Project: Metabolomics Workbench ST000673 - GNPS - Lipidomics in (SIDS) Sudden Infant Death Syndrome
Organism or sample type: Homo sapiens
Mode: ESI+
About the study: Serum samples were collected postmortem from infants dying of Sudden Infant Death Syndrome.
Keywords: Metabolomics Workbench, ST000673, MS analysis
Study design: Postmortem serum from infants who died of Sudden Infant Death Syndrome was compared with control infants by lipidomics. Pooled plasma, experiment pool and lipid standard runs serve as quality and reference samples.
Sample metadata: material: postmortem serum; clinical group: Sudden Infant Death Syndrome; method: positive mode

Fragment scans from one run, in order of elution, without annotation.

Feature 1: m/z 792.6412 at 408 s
184.0733 (931), 526.3293 (33), 607.5604 (61), 651.5347 (325), 734.5690 (999), 790.0537 (23)

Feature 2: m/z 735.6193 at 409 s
86.0984 (30), 125.0001 (75), 166.0616 (15), 184.0728 (999), 185.0755 (460), 479.3311 (19), 496.3387 (23), 497.3435 (33), 552.5051 (16), 733.2189 (72)

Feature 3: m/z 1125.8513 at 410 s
184.0678 (169), 734.5708 (776), 735.5522 (183), 735.5698 (284), 756.5545 (999), 757.5449 (291), 760.5692 (189), 760.6005 (469), 761.5823 (281), 761.6163 (115), 768.5961 (173), 782.5643 (461), 783.5585 (328), 1125.8367 (794)

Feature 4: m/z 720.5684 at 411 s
184.0729 (12), 577.5161 (100), 578.5222 (127), 579.5249 (999)

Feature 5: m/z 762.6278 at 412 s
86.0980 (26), 125.0003 (65), 184.0730 (999), 185.0758 (572), 186.0779 (315), 760.1473 (90)

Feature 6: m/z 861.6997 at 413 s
184.0728 (220), 185.0770 (15), 577.5260 (18), 760.5835 (999), 761.5843 (200), 762.5906 (63)

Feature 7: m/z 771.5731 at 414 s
146.9808 (17), 184.0730 (684), 185.0765 (86), 577.5156 (45), 599.5018 (111), 630.5447 (36), 723.4929 (141), 760.5836 (999), 761.5862 (145), 762.5788 (25), 763.5886 (24), 764.5973 (21)

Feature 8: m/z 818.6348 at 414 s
184.0730 (193), 633.5811 (123), 677.5479 (66), 760.5842 (999)

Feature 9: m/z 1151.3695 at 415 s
184.0731 (73), 577.5071 (19), 599.4841 (16), 599.5050 (32), 723.4978 (85), 734.5764 (15), 756.5582 (32), 760.5813 (918), 761.5822 (66), 774.5905 (15), 782.5646 (999), 783.5677 (68), 808.5826 (46), 1151.3568 (451)

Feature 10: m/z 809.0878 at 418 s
125.0002 (21), 184.0734 (999), 185.0762 (21), 625.5165 (79), 626.5204 (55), 749.5081 (77), 750.5120 (80), 782.5712 (27), 783.5802 (22), 786.5987 (78), 787.6023 (46), 788.6024 (39), 789.6096 (28), 791.6466 (36)

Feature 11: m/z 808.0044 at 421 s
125.0028 (20), 146.9795 (13), 184.0730 (666), 185.0758 (61), 186.0770 (14), 525.3648 (15), 603.5353 (17), 625.5128 (90), 627.5316 (13), 749.5073 (136), 786.5322 (19), 786.5994 (784), 787.6027 (999), 788.6022 (425)

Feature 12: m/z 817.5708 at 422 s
184.0717 (47), 502.3267 (37), 506.3643 (35), 507.3774 (21), 526.3273 (29), 603.5370 (37), 632.5698 (64), 634.5444 (24), 734.5574 (56), 744.5519 (18), 759.5760 (46), 786.5892 (24), 810.5964 (140), 817.5723 (999)

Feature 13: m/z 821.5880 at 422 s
184.0737 (795), 185.0752 (86), 649.5212 (164), 680.5692 (325), 734.5660 (183), 773.5034 (153), 774.5190 (51), 786.5837 (48), 808.5721 (79), 809.5893 (99), 810.5983 (999), 811.5912 (94), 811.6194 (60), 813.6086 (49)

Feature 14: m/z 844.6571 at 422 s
184.0736 (134), 659.5939 (90), 761.5938 (11), 786.6012 (999)

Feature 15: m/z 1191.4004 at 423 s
184.0727 (119), 626.5247 (18), 749.4955 (22), 750.5118 (18), 760.5957 (17), 786.5997 (999), 787.6052 (192), 788.5907 (22), 788.6151 (20), 808.5820 (178), 809.5847 (140), 810.5985 (499), 811.5991 (67), 812.6102 (22)

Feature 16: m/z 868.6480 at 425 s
184.0727 (106), 683.5948 (53), 810.6012 (999), 868.6421 (252)

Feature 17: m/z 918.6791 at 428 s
184.0717 (20), 236.2379 (95), 264.2711 (83), 558.5602 (113), 560.5811 (20), 576.5723 (821), 594.5796 (145), 738.6118 (20), 738.6382 (44), 786.5898 (38), 787.6071 (127), 858.5406 (27), 900.6761 (868), 918.6878 (999)

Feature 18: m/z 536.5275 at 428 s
252.2704 (16), 253.2703 (24), 254.2744 (15), 264.2682 (142), 265.2708 (287), 266.2758 (152), 271.2783 (7), 282.2797 (21), 283.2846 (42), 284.2867 (19), 506.5204 (14), 518.5196 (75), 534.8363 (7), 536.5311 (999)

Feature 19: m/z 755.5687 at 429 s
364.2601 (42), 365.2638 (56), 366.2650 (52), 367.2673 (21), 389.3023 (49), 390.3076 (139), 391.3079 (139), 392.3159 (79), 515.3268 (12), 612.5403 (28), 613.5431 (20), 614.5513 (150), 696.5389 (13), 755.5679 (999)

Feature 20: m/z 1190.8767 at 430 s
184.0701 (103), 749.5042 (89), 750.4961 (95), 760.5757 (65), 786.5947 (999), 787.6085 (453), 788.5973 (65), 808.5789 (774), 809.5829 (573), 810.5896 (175), 811.5826 (71), 812.6347 (81), 833.6035 (102), 1190.8855 (962)

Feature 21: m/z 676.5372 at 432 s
184.0729 (58), 257.2458 (12), 266.2841 (14), 279.2650 (14), 285.2397 (23), 313.2738 (454), 364.2603 (223), 436.2869 (45), 535.5081 (136), 557.1641 (58), 575.5300 (15), 616.1765 (607), 658.5268 (16), 676.5292 (999)

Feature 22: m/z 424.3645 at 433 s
85.1062 (20), 89.0613 (136), 133.0880 (176), 151.1003 (67), 177.1106 (58), 195.1180 (92), 239.1472 (801), 325.2717 (119), 343.1972 (14), 407.2814 (30), 407.3370 (420), 424.3647 (999)

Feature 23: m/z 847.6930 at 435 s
184.0737 (259), 185.0778 (7), 746.6080 (25), 760.5850 (352), 774.5803 (5), 774.6030 (6), 789.6122 (10), 791.5460 (7), 847.6859 (999)

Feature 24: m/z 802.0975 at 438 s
184.0729 (966), 185.0760 (80), 219.1736 (111), 385.2726 (210), 418.3075 (112), 661.5604 (74), 742.5854 (51), 744.5887 (999), 747.4338 (47), 748.4626 (79), 774.5734 (48), 774.6085 (108), 784.5648 (109), 791.5099 (52)

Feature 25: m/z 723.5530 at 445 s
184.0729 (64), 185.0763 (37), 186.0779 (22), 579.5355 (22), 580.5386 (227), 581.5426 (176), 582.5424 (999), 608.5698 (14)

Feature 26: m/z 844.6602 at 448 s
184.0729 (138), 659.5938 (91), 661.5515 (23), 682.6322 (17), 741.4653 (14), 784.5144 (64), 784.5764 (160), 785.5477 (81), 785.6384 (15), 786.5969 (999)

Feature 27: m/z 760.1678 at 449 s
125.0015 (22), 184.0735 (999), 185.0777 (60)

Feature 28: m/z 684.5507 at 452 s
293.2295 (40), 311.2365 (96), 339.2901 (648), 385.2784 (69), 498.2757 (42), 499.2812 (36), 554.3358 (48), 555.3450 (50), 610.3986 (40), 611.4012 (61), 649.5137 (231), 667.4624 (436), 667.5319 (178), 684.5552 (999)

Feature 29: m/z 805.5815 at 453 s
143.1540 (999), 184.0724 (717), 361.2724 (62), 362.2773 (74), 385.2705 (58), 386.2769 (88), 388.2895 (67), 414.3122 (91), 664.5748 (148), 746.4821 (64), 746.5964 (49), 747.6092 (623), 749.5237 (267), 788.6089 (86)

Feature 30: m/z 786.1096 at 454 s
86.0978 (15), 124.9994 (28), 184.0728 (999), 185.0750 (27), 724.5459 (15), 726.5038 (13), 761.5767 (15), 761.6434 (16), 763.6113 (18), 767.6482 (29), 782.5526 (14), 783.6285 (22), 784.5714 (32)

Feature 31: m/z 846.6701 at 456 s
184.0735 (105), 661.6127 (25), 788.6152 (999), 846.6626 (282)

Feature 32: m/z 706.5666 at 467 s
88.1173 (18), 124.9958 (17), 184.0736 (478), 185.0728 (28), 565.5541 (999), 588.5872 (24), 589.5807 (15), 591.5760 (69), 616.1887 (22), 629.5447 (17)

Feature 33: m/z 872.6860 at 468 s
184.0726 (193), 687.6221 (61), 689.6315 (10), 799.6725 (14), 812.0362 (11), 813.5685 (16), 813.6688 (15), 814.6302 (999), 821.6680 (10)

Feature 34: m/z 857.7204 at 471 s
184.0726 (168), 385.2649 (11), 386.2748 (26), 716.6086 (11), 758.5922 (14), 781.6631 (22), 792.5674 (18), 797.6471 (22), 799.6652 (999), 813.6812 (11), 813.6987 (21), 857.7086 (222)

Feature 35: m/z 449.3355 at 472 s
59.0638 (342), 162.9551 (77), 419.3176 (148), 419.3436 (159), 419.8138 (14), 428.8181 (115), 449.3364 (999)

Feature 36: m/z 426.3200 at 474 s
93.0725 (11), 104.1044 (18), 162.9464 (145), 180.9573 (15), 184.0758 (9), 222.0184 (39), 240.0305 (11), 264.2650 (47), 264.2738 (13), 307.2127 (42), 404.3290 (48), 409.2229 (9), 417.3167 (153), 426.3189 (999)

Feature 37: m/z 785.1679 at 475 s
125.0004 (53), 146.9836 (23), 184.0725 (999), 220.1783 (98), 264.2628 (77), 586.5980 (137), 587.5822 (46), 605.5899 (325), 622.5960 (47), 756.5665 (78), 766.6588 (78), 767.6467 (78), 767.6799 (183), 782.5609 (132)

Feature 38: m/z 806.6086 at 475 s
184.0728 (463), 348.3640 (56), 361.2731 (586), 387.2909 (102), 392.2911 (67), 415.3150 (97), 446.3366 (542), 484.2819 (78), 623.5018 (45), 665.5842 (385), 748.6211 (999), 777.1141 (109), 787.6732 (52), 788.6005 (64)

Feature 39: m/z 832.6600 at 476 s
184.0728 (69), 361.2746 (55), 472.3530 (67), 612.6059 (20), 630.6099 (29), 649.5232 (21), 691.6035 (34), 772.6035 (15), 773.5072 (20), 774.6343 (130), 788.6729 (25), 797.6490 (12), 803.1153 (33), 832.6544 (999)

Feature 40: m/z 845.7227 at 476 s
184.0725 (164), 787.5912 (18), 787.6674 (999), 845.7150 (183)

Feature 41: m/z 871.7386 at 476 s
184.0730 (168), 811.6555 (10), 813.6818 (999), 871.7339 (159)

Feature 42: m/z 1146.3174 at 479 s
267.0002 (12), 281.0525 (32), 341.0175 (32), 355.0696 (124), 371.1025 (121), 429.0887 (104), 445.1227 (90), 503.1079 (36), 519.1422 (19), 835.6373 (10), 835.6588 (10), 836.6780 (17), 1111.2877 (116), 1146.3207 (999)

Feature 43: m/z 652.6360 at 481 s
59.0629 (123), 263.2358 (17), 297.2780 (10), 355.2838 (140), 379.2833 (150), 381.2988 (42), 407.3142 (25), 435.3460 (24), 519.4349 (15), 547.4716 (42), 575.5029 (82), 576.5680 (24), 634.6061 (12), 652.6321 (999)

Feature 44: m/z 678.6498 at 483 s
59.0627 (108), 379.2830 (114), 381.2975 (102), 383.3216 (25), 461.3584 (32), 489.3879 (19), 517.4175 (29), 580.5457 (44), 601.4908 (32), 601.5156 (43), 602.5963 (33), 618.1849 (16), 661.5318 (44), 678.6482 (999)

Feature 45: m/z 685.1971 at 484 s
221.0809 (56), 281.0559 (23), 282.0411 (23), 295.0977 (23), 341.0182 (108), 342.0155 (50), 342.0284 (20), 355.0605 (32), 355.0757 (87), 356.0702 (105), 401.9921 (84), 429.0914 (142), 430.0900 (201), 685.2047 (999)

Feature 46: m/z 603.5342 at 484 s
135.1172 (8), 149.1306 (7), 250.2495 (23), 251.2589 (10), 262.2525 (135), 263.2560 (117), 265.2567 (13), 280.2636 (19), 281.2634 (17), 341.3067 (16), 573.5931 (7), 585.5536 (9), 585.5773 (43), 603.5347 (999)

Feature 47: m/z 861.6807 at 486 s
184.0735 (21), 678.6160 (107), 760.5764 (11), 762.6027 (17), 774.6348 (26), 788.6228 (16), 802.6077 (166), 803.6720 (19), 809.6355 (8), 811.6617 (10), 835.6451 (8), 837.6718 (7), 850.6554 (8), 861.6767 (999)

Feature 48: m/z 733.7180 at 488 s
88.1136 (219), 133.0844 (29), 184.0721 (671), 185.0753 (102), 262.2535 (37), 370.3364 (33), 392.2881 (30), 547.3272 (60), 548.3211 (73), 616.1778 (592), 628.6049 (322), 646.6112 (81), 674.2287 (136), 733.7161 (999)

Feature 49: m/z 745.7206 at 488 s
100.1097 (14), 184.0727 (265), 185.0742 (47), 262.2552 (88), 264.2697 (85), 280.2574 (19), 603.5388 (22), 604.5393 (173), 604.5956 (23), 610.5912 (125), 628.6012 (999), 646.6116 (302), 692.4905 (31), 745.7200 (319)

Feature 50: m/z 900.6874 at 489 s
184.0722 (123), 813.6838 (160), 841.5734 (6), 841.5901 (5), 842.6708 (20), 900.6795 (999)

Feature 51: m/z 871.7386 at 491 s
184.0732 (158), 784.5779 (14), 811.6659 (69), 813.6829 (999), 871.7361 (147)

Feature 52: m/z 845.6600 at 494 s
184.0730 (198), 660.6006 (29), 758.5362 (12), 758.5744 (86), 776.6061 (12), 786.6056 (24), 787.6655 (999), 789.6203 (60), 801.6643 (18), 801.6979 (11), 810.6776 (41), 823.6735 (14), 828.6661 (17), 835.6708 (11)

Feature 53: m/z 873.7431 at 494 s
184.0726 (139), 185.0734 (11), 688.6317 (31), 690.5779 (19), 786.6001 (127), 813.5613 (12), 813.6710 (18), 814.5787 (97), 814.6198 (13), 814.6761 (17), 814.7083 (13), 815.6971 (999), 843.6620 (22), 873.7466 (204)

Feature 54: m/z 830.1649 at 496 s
184.0746 (198), 640.5864 (51), 652.6000 (190), 653.6077 (48), 764.5939 (277), 765.5976 (94), 776.5739 (77), 776.6047 (115), 777.5793 (128), 777.5992 (101), 786.6050 (56), 823.6636 (999), 824.6672 (821), 830.1620 (522)

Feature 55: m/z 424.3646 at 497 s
88.1124 (13), 89.0637 (128), 133.0862 (235), 151.0927 (27), 177.1091 (98), 177.1206 (15), 195.1205 (77), 239.1474 (999), 325.2738 (30), 325.2899 (45), 389.3553 (98), 407.2980 (22), 407.3350 (391), 424.3637 (979)

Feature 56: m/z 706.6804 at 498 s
59.0625 (104), 100.1150 (51), 184.0736 (999), 185.0722 (34), 185.0808 (34), 338.2351 (31), 581.2392 (41), 591.5730 (102), 630.6054 (42), 661.6293 (87), 671.5483 (196), 671.5758 (65), 689.5356 (88)

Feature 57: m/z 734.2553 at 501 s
184.0726 (283), 557.1642 (17), 616.1744 (999), 617.5921 (22), 674.2251 (222), 734.2527 (87)

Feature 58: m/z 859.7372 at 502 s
184.0735 (189), 386.2824 (10), 758.5836 (15), 760.5925 (14), 764.5065 (16), 772.6171 (12), 783.6702 (21), 786.6030 (34), 799.0954 (12), 801.6841 (999), 823.6574 (28), 824.6716 (14), 824.7002 (14), 837.6539 (11)

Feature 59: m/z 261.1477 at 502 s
98.9760 (999), 99.9771 (292), 139.9998 (298), 141.0126 (149), 158.9910 (178), 159.9957 (219), 160.0097 (119), 160.0355 (199), 174.1183 (124), 177.0711 (418), 178.0954 (252), 200.0225 (178), 220.0810 (140), 261.1497 (203)

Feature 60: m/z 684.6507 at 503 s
88.1119 (28), 280.2698 (32), 282.2766 (33), 298.2723 (18), 316.2814 (15), 334.2872 (22), 368.3888 (18), 563.5457 (13), 630.6141 (16), 648.6240 (126), 666.6000 (11), 666.6266 (142), 666.6569 (107), 684.6439 (999)

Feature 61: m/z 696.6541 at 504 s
59.0644 (149), 74.0977 (54), 100.1138 (83), 264.2644 (53), 369.3494 (71), 408.2482 (25), 411.2798 (33), 579.5298 (83), 580.5473 (33), 581.5370 (999), 604.6036 (88), 605.6042 (202), 623.3856 (27), 623.6161 (111)

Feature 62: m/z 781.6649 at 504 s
468.4135 (129), 535.4286 (86), 564.4670 (154), 598.4936 (226), 598.5533 (275), 630.6100 (189), 648.6146 (82), 721.4905 (242), 721.5665 (406), 722.4610 (72), 722.4886 (146), 722.5454 (374), 764.5201 (77), 781.6671 (999)

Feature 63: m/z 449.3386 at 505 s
59.0634 (589), 350.3414 (162), 366.1917 (105), 368.3468 (60), 419.3389 (81), 428.8083 (122), 449.3387 (999)

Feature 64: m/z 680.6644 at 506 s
59.0635 (125), 381.2999 (221), 383.3127 (159), 409.3326 (90), 463.3799 (140), 519.4401 (114), 551.3248 (24), 575.5031 (88), 603.5332 (50), 604.6050 (38), 607.3930 (36), 663.4519 (123), 663.5511 (19), 680.6628 (999)

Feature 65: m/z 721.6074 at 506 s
59.0646 (26), 74.0981 (38), 184.0726 (44), 264.2673 (292), 282.2790 (43), 405.3174 (17), 574.5938 (23), 580.5375 (45), 586.5937 (56), 604.6013 (999), 612.6098 (17), 622.6119 (271), 630.6188 (245), 648.6287 (99)

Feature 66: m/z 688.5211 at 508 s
89.0608 (14), 133.0864 (48), 177.1109 (25), 221.1340 (9), 221.1416 (5), 387.3391 (8), 415.2455 (17), 415.3203 (6), 503.2846 (37), 503.3070 (134), 653.5949 (38), 671.4920 (34), 688.5203 (999)

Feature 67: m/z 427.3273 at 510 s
57.0721 (10), 101.1079 (7), 162.9449 (202), 184.0692 (34), 185.1163 (40), 222.0197 (59), 240.0327 (5), 264.2663 (53), 286.6940 (28), 295.2151 (6), 315.2577 (18), 410.3987 (20), 418.3234 (287), 427.3284 (999)

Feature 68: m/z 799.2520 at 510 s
59.0613 (25), 59.0665 (18), 184.0725 (198), 599.4772 (42), 758.5720 (101), 760.5901 (181), 760.6160 (42), 780.5604 (53), 781.5170 (11), 782.5546 (209), 782.5996 (32), 797.0767 (32), 799.2449 (999)

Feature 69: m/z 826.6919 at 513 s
184.0730 (277), 646.6482 (16), 654.6132 (115), 655.6218 (12), 767.6068 (20), 778.6069 (294), 779.6074 (21), 808.7013 (35), 815.6986 (999), 816.6974 (88)

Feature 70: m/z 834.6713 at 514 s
184.0727 (31), 387.2904 (7), 474.3658 (8), 518.8583 (9), 521.4591 (8), 614.6210 (28), 632.6328 (38), 651.5336 (7), 693.6201 (9), 776.6462 (26), 794.5759 (10), 799.6747 (26), 805.1311 (46), 834.6689 (999)

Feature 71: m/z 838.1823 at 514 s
614.6187 (18), 654.6141 (673), 655.6164 (394), 778.6061 (999), 779.6085 (873), 838.1782 (248)

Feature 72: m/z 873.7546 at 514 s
184.0729 (159), 786.5996 (15), 797.6885 (10), 815.6989 (999), 873.7458 (194)

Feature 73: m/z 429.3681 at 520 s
149.0954 (21), 163.1129 (46), 165.0901 (218), 175.1118 (17), 177.0906 (31), 191.1072 (23), 205.1233 (36), 219.1348 (22), 331.2623 (15), 373.3056 (14), 383.3307 (35), 401.3396 (21), 411.3644 (27), 429.3712 (999)

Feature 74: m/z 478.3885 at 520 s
88.0776 (22), 88.1133 (999), 222.0249 (11), 418.8191 (56), 427.3257 (28), 427.8281 (178), 427.8644 (10), 428.3474 (18), 478.3889 (681)

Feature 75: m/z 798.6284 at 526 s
149.0242 (22), 184.0728 (70), 391.2847 (244), 593.5959 (18), 738.5217 (18), 739.4800 (23), 739.5626 (107), 758.5709 (24), 763.5377 (17), 763.6061 (19), 779.6219 (21), 781.5471 (25), 781.5939 (68), 798.6319 (999)

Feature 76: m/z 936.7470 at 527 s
184.0717 (76), 573.5009 (19), 687.5606 (18), 792.6292 (22), 835.6403 (30), 837.6870 (31), 838.6927 (54), 851.7012 (213), 874.6649 (46), 876.6064 (28), 878.7003 (999), 901.7145 (50), 901.7618 (40), 905.6268 (20)

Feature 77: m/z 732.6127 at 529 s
177.1149 (21), 184.0719 (309), 269.2244 (24), 411.3463 (119), 439.3808 (25), 489.3928 (43), 491.4030 (84), 521.4610 (26), 545.4530 (52), 547.3328 (107), 547.4574 (21), 549.4941 (38), 715.5825 (47), 732.6099 (999)

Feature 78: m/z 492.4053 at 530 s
60.0830 (22), 60.0909 (26), 88.1153 (41), 101.1091 (45), 102.1289 (999), 149.0249 (43), 251.0467 (72), 307.1086 (84), 363.1763 (182), 383.0352 (27), 419.2229 (60), 419.2388 (70), 475.2972 (275), 492.4019 (723)

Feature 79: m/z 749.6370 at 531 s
59.0632 (65), 252.2706 (21), 264.2686 (212), 282.2800 (30), 433.3570 (15), 602.6214 (20), 614.6252 (87), 632.6327 (999), 650.6425 (308), 658.6528 (20), 749.6324 (580)

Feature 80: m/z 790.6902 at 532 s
100.1138 (140), 184.0728 (999), 185.0759 (133), 186.0799 (73), 605.5504 (963), 649.5253 (56), 649.6414 (84), 672.6115 (46), 672.6353 (50), 730.5721 (50), 754.6144 (55)

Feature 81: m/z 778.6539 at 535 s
88.1131 (77), 129.1021 (19), 184.0754 (20), 221.0469 (78), 467.4149 (25), 473.3268 (121), 575.4955 (27), 672.6188 (33), 672.6378 (19), 725.6124 (43), 743.6202 (382), 760.6403 (19), 761.6396 (38), 778.6655 (999)

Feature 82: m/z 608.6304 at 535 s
88.1090 (7), 240.2698 (7), 268.2981 (178), 286.3102 (41), 324.3597 (6), 340.3555 (79), 552.3278 (5), 590.5770 (19), 590.6215 (245), 591.5541 (22), 591.5888 (14), 591.6142 (21), 608.6334 (999)

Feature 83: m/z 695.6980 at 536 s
88.1144 (27), 253.2546 (15), 264.2685 (112), 579.5450 (25), 580.5361 (999), 608.6343 (16), 614.6188 (44), 632.6301 (457), 633.6367 (24), 650.6372 (166), 660.6099 (24), 672.6269 (27), 678.5038 (13), 695.6992 (97)

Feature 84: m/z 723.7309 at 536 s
74.0984 (107), 88.1117 (14), 252.2688 (11), 264.2684 (93), 282.2798 (21), 370.3545 (9), 439.3824 (11), 608.5671 (17), 614.6212 (70), 632.6312 (504), 636.6586 (9), 650.6433 (157), 706.4908 (16), 723.7308 (999)

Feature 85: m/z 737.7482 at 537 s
88.1137 (329), 264.2692 (48), 440.3792 (18), 441.3871 (21), 442.3887 (14), 518.4274 (13), 519.4305 (34), 520.4352 (33), 614.6170 (19), 632.6309 (229), 650.6417 (89), 702.5763 (14), 720.6101 (19), 737.7478 (999)

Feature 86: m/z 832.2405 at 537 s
184.0728 (34), 221.0859 (41), 281.0493 (81), 295.1022 (15), 341.0195 (24), 355.0689 (233), 415.0442 (20), 429.0863 (40), 503.1074 (37), 577.1230 (20), 690.6392 (27), 691.6546 (23), 773.4919 (13), 832.2383 (999)

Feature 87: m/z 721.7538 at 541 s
59.0613 (48), 88.1135 (393), 184.0738 (224), 185.0782 (48), 369.3588 (46), 370.3577 (102), 397.2730 (185), 451.2145 (74), 580.5385 (254), 606.5442 (118), 622.6712 (83), 634.6526 (181), 653.6454 (56), 721.7524 (999)

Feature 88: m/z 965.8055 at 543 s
88.1134 (11), 184.0718 (125), 758.5683 (12), 878.6974 (999), 905.6176 (12), 905.6613 (12), 930.7766 (25), 965.7975 (657)

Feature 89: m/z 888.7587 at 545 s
184.0722 (76), 571.4711 (66), 575.5014 (108), 577.5160 (94), 590.4805 (46), 591.4846 (62), 597.4874 (77), 615.5029 (62), 787.6045 (74), 801.6843 (247), 815.7046 (97), 853.7271 (602), 871.7305 (150), 888.7515 (999)

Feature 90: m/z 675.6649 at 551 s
281.2836 (20), 360.3509 (361), 638.5814 (21), 640.6255 (999), 641.6850 (14), 642.0876 (15), 642.2854 (40), 642.6655 (148), 658.6377 (68), 675.6633 (95)

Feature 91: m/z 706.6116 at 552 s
161.1325 (49), 184.0744 (215), 247.2381 (29), 367.3312 (109), 369.3512 (999), 385.3522 (50), 654.5922 (25), 671.5512 (48), 671.5807 (226), 671.6653 (50), 680.6104 (131), 688.6852 (52), 689.7068 (53), 706.6100 (185)
